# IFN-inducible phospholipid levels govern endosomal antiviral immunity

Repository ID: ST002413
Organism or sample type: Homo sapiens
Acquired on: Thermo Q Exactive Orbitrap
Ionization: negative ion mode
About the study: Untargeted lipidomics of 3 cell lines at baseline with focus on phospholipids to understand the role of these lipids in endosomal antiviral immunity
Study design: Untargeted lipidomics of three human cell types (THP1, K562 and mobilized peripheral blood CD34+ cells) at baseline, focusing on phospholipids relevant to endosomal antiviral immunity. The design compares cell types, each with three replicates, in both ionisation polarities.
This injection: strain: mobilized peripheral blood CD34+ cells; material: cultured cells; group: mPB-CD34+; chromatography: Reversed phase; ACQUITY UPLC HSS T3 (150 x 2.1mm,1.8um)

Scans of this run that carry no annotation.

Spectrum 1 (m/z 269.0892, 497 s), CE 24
++++ (50-100%) | 59.0125
+++ (15-50%) | 209.0672, 237.8715, 267.2332
++ (4-15%) | 53.9916, 64.9368, 200.8781, 234.8731, 265.0389

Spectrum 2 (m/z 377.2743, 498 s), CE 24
++++ (50-100%) | 92.0753
+++ (15-50%) | 50.9026, 65.9479, 109.8952, 154.8347, 208.0601

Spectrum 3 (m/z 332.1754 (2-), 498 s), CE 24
++++ (50-100%) | 332.1747
+++ (15-50%) | 52.4640, 57.7837, 179.6571, 588.0169, 646.3904
++ (4-15%) | 51.7524, 58.8162, 63.3018

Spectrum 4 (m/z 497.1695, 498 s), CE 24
++++ (50-100%) | 497.1689
+++ (15-50%) | 56.0783, 138.9230, 181.0517, 223.7810, 300.3302, 464.4011

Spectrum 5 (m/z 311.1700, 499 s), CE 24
++++ (50-100%) | 311.1696
+ (0-4%) | 92.0737, 181.8506, 183.0129, 222.2259, 271.0921

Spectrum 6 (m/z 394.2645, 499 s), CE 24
++++ (50-100%) | 59.0125
+++ (15-50%) | 61.9870
++ (4-15%) | 60.0158, 73.9980, 92.0763, 136.8895, 311.1692, 311.3144

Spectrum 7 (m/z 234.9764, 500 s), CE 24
++++ (50-100%) | 59.0126
++ (4-15%) | 191.9834, 207.9527
+ (0-4%) | 60.0158, 124.0384, 149.0078, 190.9865

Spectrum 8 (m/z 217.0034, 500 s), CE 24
++++ (50-100%) | 59.0125, 171.8852
+++ (15-50%) | 61.9869, 174.9922, 199.8513, 215.0099, 217.0031

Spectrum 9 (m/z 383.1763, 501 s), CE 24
++++ (50-100%) | 59.0126
+++ (15-50%) | 92.0734, 323.1554
++ (4-15%) | 244.3035, 324.1565, 332.1332

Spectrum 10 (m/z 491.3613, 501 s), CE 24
++++ (50-100%) | 55.8113, 66.6087, 67.2436, 84.5223, 88.0173, 108.9983, 126.4660

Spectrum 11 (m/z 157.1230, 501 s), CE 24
++++ (50-100%) | 115.9197
+++ (15-50%) | 100.9324, 113.9251, 157.1228
++ (4-15%) | 57.9744, 59.0125, 98.9379
+ (0-4%) | 99.9248, 113.0962, 116.9273

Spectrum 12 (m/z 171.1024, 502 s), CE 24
++++ (50-100%) | 171.1021
+++ (15-50%) | 127.1120, 153.0909
++ (4-15%) | 57.0334, 59.0126, 61.9869, 83.0235, 85.0549, 88.9584, 125.0966, 125.8916, 140.8539, 154.9464, 168.8369, 169.0863

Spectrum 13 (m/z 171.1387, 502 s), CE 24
++++ (50-100%) | 171.1386
+++ (15-50%) | 61.9871, 89.0233, 125.8916, 127.1122
++ (4-15%) | 59.0125, 83.0238, 97.9768, 108.0218, 168.8357

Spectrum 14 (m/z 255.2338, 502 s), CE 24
++++ (50-100%) | 255.2335
+ (0-4%) | 253.2182

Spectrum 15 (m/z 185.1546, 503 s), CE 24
++++ (50-100%) | 185.1542
+++ (15-50%) | 115.9195, 116.9274, 183.1388
++ (4-15%) | 61.9870, 92.0755, 100.9329, 105.0946, 141.0899

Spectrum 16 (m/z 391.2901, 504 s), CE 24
++++ (50-100%) | 59.0125
+ (0-4%) | 60.0159, 331.2669

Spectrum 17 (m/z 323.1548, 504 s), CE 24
++++ (50-100%) | 323.1527
+++ (15-50%) | 61.9869, 92.0728, 179.1273, 191.0561, 205.1167, 265.7621

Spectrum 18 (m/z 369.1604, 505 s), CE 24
++++ (50-100%) | 65.8992, 180.0043, 210.2128, 251.9976, 253.0465

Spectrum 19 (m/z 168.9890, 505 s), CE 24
++++ (50-100%) | 61.9870, 83.0237, 168.9893
+++ (15-50%) | 119.8642, 125.0956

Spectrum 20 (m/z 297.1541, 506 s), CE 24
++++ (50-100%) | 297.1537
+ (0-4%) | 55.0317, 128.9973, 151.8574, 167.9912, 173.2038, 279.8538

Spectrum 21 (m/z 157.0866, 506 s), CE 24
++++ (50-100%) | 115.9197
+++ (15-50%) | 100.9325, 113.9254
++ (4-15%) | 57.9744, 59.0125, 98.9381, 99.9246, 113.0960, 157.0866
+ (0-4%) | 56.8999, 89.0232, 114.9329, 116.9278, 130.0411

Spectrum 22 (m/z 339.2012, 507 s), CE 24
++++ (50-100%) | 339.2008
+ (0-4%) | 54.4753, 72.0794, 238.3092

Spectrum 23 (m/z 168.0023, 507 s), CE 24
++++ (50-100%) | 61.9870, 83.0237
+++ (15-50%) | 57.0332, 83.0194, 89.9877, 120.1421, 125.0967, 165.8372

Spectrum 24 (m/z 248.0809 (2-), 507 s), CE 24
++++ (50-100%) | 248.0809
+++ (15-50%) | 61.9869, 103.6694, 266.4145, 302.9517, 354.9358, 360.6631, 366.0851
++ (4-15%) | 52.0496, 69.0837, 185.2833, 274.0239

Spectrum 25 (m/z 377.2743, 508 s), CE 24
++++ (50-100%) | 92.0752, 145.9706, 259.1995
+++ (15-50%) | 75.0679, 93.1294, 249.9442, 290.0556, 326.0951

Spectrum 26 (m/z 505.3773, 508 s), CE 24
++++ (50-100%) | 59.0125
+++ (15-50%) | 64.0568, 71.0693, 76.0973, 86.0031, 86.9308, 474.1586

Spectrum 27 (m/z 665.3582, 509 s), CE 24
++++ (50-100%) | 665.3586
+++ (15-50%) | 92.0753, 129.9892, 156.8799, 281.0018, 304.2126, 311.7850, 385.0774, 634.6838

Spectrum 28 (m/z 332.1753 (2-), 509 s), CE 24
++++ (50-100%) | 332.1753
+++ (15-50%) | 70.2760, 137.0715, 278.5791, 342.5541
++ (4-15%) | 50.1412, 62.0454, 76.5353, 80.6348

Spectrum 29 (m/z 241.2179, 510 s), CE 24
++++ (50-100%) | 241.2177
++ (4-15%) | 61.9869
+ (0-4%) | 59.0124, 97.0154, 99.0074, 213.1396, 222.2644, 239.2025

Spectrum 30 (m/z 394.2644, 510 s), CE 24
++++ (50-100%) | 59.0126
+++ (15-50%) | 61.9870
++ (4-15%) | 60.0158, 129.0750, 145.9041, 325.1867

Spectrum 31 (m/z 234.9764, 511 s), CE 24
++++ (50-100%) | 59.0125
++ (4-15%) | 191.9837, 207.9530
+ (0-4%) | 234.9773

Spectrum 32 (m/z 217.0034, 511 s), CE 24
++++ (50-100%) | 59.0125, 171.8844, 174.9922, 217.0032
+++ (15-50%) | 61.9870, 125.8919, 215.0098
++ (4-15%) | 73.9113, 151.8126, 154.9462

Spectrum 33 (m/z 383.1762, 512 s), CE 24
++++ (50-100%) | 59.0125
+++ (15-50%) | 323.1554
++ (4-15%) | 61.9871, 63.9063, 92.0729, 94.8570, 109.0003, 114.8990, 324.1555

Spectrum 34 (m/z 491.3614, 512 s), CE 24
++++ (50-100%) | 74.0955, 92.0721, 92.0768, 109.0838, 122.8515, 177.2130, 332.0334

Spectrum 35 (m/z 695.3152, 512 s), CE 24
++++ (50-100%) | 59.0124, 64.0191, 126.0310, 169.1097, 171.1017, 291.1969, 636.3841

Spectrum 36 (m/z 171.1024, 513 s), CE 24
++++ (50-100%) | 171.1022
+++ (15-50%) | 61.9869, 83.0238, 127.1120
++ (4-15%) | 89.0232, 125.8916, 127.0749

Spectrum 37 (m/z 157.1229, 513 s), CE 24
++++ (50-100%) | 115.9197, 157.1228
+++ (15-50%) | 100.9324, 113.9251
++ (4-15%) | 57.9742, 59.0124, 98.9379, 99.9247, 116.9275
+ (0-4%) | 89.0232, 113.0963

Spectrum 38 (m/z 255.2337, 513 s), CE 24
++++ (50-100%) | 255.2334
+ (0-4%) | 253.2182

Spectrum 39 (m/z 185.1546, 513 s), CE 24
++++ (50-100%) | 185.1545
+++ (15-50%) | 115.9196
++ (4-15%) | 61.9870, 71.0688, 81.9950, 100.9323, 140.9393, 157.9564, 183.1397

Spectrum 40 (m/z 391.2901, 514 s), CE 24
++++ (50-100%) | 59.0125
+ (0-4%) | 331.2681

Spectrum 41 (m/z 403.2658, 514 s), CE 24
++++ (50-100%) | 403.2646
+++ (15-50%) | 57.2325, 84.5444, 135.5092, 143.9559, 163.6375, 278.4246, 357.5193

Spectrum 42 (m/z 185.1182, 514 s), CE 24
++++ (50-100%) | 115.9196, 185.1185
+++ (15-50%) | 61.9869, 83.0239, 100.9325, 116.9275, 183.1383

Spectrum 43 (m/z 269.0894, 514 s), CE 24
++++ (50-100%) | 59.0126, 267.2338
+++ (15-50%) | 185.1689, 210.2456, 237.8719
++ (4-15%) | 109.8735

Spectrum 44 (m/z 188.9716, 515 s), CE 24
++++ (50-100%) | 160.9763
+++ (15-50%) | 121.0290, 125.0967, 159.0138, 188.9718
++ (4-15%) | 99.8567, 111.1158, 148.8856, 160.8912

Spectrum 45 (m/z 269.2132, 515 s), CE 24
++++ (50-100%) | 59.0125, 269.2134
+++ (15-50%) | 237.8709, 267.2336
++ (4-15%) | 80.9484, 92.0737, 117.8751

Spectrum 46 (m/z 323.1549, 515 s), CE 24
++++ (50-100%) | 323.1554
+++ (15-50%) | 69.9774, 82.0134, 98.1277, 148.9885, 191.0562

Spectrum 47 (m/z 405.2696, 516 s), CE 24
++++ (50-100%) | 80.9638
+++ (15-50%) | 405.2667
++ (4-15%) | 79.8842, 288.0857, 310.8202, 403.2665

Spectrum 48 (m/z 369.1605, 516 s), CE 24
++++ (50-100%) | 51.1635, 63.8312, 69.4836, 201.0052, 356.2532, 358.3659

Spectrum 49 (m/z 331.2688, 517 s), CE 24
++++ (50-100%) | 331.2680
+++ (15-50%) | 54.6691, 81.1013, 115.4928, 118.5849, 205.6128, 283.8834

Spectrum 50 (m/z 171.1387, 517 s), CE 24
++++ (50-100%) | 171.1387
+++ (15-50%) | 89.0231, 125.8913, 127.1118
++ (4-15%) | 53.9272, 59.0125, 61.9868, 89.0660, 116.0265, 134.8649, 153.0918, 169.0862

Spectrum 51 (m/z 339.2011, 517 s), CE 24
++++ (50-100%) | 339.2008
+ (0-4%) | 61.9870, 66.9797, 188.1312, 322.7375

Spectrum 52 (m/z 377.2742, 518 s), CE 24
++++ (50-100%) | 69.0767, 92.0718, 92.0769, 173.1839, 330.2740, 337.8668, 363.1214

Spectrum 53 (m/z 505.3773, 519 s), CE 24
++++ (50-100%) | 59.0125
+++ (15-50%) | 92.0728
++ (4-15%) | 61.9871, 63.0160, 71.9726, 118.1288

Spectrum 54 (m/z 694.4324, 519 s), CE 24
++++ (50-100%) | 171.1019, 634.4156
+++ (15-50%) | 63.0015, 74.9097, 231.0506, 343.7914, 370.1866, 419.7678, 424.4529

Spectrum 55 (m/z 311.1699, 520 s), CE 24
++++ (50-100%) | 311.1696
+ (0-4%) | 51.0692, 56.9087, 92.0743, 122.0054, 143.8821, 183.0112, 232.9083

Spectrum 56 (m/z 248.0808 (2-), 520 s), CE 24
++++ (50-100%) | 248.0810
+++ (15-50%) | 61.9870, 146.6720, 148.6438, 325.3188
++ (4-15%) | 61.9798, 69.4657, 88.2297, 182.3966

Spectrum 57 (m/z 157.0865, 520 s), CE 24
++++ (50-100%) | 115.9196
+++ (15-50%) | 100.9325, 113.9253, 157.0865
++ (4-15%) | 57.9743, 59.0124, 98.9379, 113.0959, 116.9277
+ (0-4%) | 74.9628, 89.0231, 99.9245, 111.0799

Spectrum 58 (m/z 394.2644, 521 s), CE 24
++++ (50-100%) | 59.0125
+++ (15-50%) | 61.9870, 92.0755, 311.1708, 325.1856
++ (4-15%) | 278.0208, 383.3463

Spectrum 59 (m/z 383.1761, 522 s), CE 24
++++ (50-100%) | 59.0126
+++ (15-50%) | 92.0751, 323.1552, 324.1557
++ (4-15%) | 68.9332, 203.1166, 209.0686

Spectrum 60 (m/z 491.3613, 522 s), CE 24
++++ (50-100%) | 52.7912, 55.3103, 100.3599, 102.8044, 191.3001, 252.0191, 344.7572

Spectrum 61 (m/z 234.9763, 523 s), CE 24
++++ (50-100%) | 59.0125
++ (4-15%) | 191.9835, 207.9517, 233.1551, 234.9761
+ (0-4%) | 61.9868, 100.9332, 193.2267

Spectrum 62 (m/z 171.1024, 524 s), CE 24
++++ (50-100%) | 171.1021
+++ (15-50%) | 89.0230, 127.1119
++ (4-15%) | 55.0860, 61.9868, 71.0486, 99.0802, 125.8916

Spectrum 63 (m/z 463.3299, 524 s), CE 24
++++ (50-100%) | 59.0125, 61.9870
+++ (15-50%) | 71.9988, 288.0305, 422.9482

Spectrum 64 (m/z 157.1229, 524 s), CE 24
++++ (50-100%) | 115.9196, 157.1228
+++ (15-50%) | 100.9324, 113.9252
++ (4-15%) | 57.9742, 59.0124, 89.0233, 98.9381, 113.0960, 116.9274
+ (0-4%) | 130.0394

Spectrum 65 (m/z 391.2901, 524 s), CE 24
++++ (50-100%) | 59.0125
+ (0-4%) | 60.0158

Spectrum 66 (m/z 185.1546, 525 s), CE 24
++++ (50-100%) | 185.1544
+++ (15-50%) | 61.9870, 115.9197
++ (4-15%) | 59.0123, 68.9943, 75.0032, 143.1692, 179.7918

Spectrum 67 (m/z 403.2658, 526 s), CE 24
++++ (50-100%) | 403.2652
++ (4-15%) | 123.9958, 199.9477, 269.0354

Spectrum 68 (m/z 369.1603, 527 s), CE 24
++++ (50-100%) | 53.8216, 87.1912, 97.6041, 117.8689, 148.7059, 311.1663

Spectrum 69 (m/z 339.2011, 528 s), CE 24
++++ (50-100%) | 339.2007
+ (0-4%) | 55.9625, 57.0331, 163.1118, 286.7224

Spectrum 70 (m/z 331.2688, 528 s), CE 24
++++ (50-100%) | 331.2690
+++ (15-50%) | 55.0097, 141.8784, 158.9012
++ (4-15%) | 55.0437

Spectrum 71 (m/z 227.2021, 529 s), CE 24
++++ (50-100%) | 227.2019
++ (4-15%) | 92.0718, 92.0776
+ (0-4%) | 52.0396, 59.0126, 61.9869, 67.9489, 193.2277, 225.1875

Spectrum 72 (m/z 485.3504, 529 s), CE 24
++++ (50-100%) | 111.0803, 173.0813, 255.2339
+++ (15-50%) | 104.1081, 170.8860, 215.2351, 229.1088, 393.1144

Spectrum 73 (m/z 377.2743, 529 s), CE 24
++++ (50-100%) | 65.9521, 66.0989, 69.6053, 70.6281, 76.7269, 78.5601, 87.7197, 111.4724, 212.6916, 216.0363, 351.5226

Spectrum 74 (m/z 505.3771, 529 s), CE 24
++++ (50-100%) | 59.0125
+++ (15-50%) | 61.9871
++ (4-15%) | 62.4787, 63.6101, 82.2673, 84.3476, 92.2785, 133.5964, 499.3740
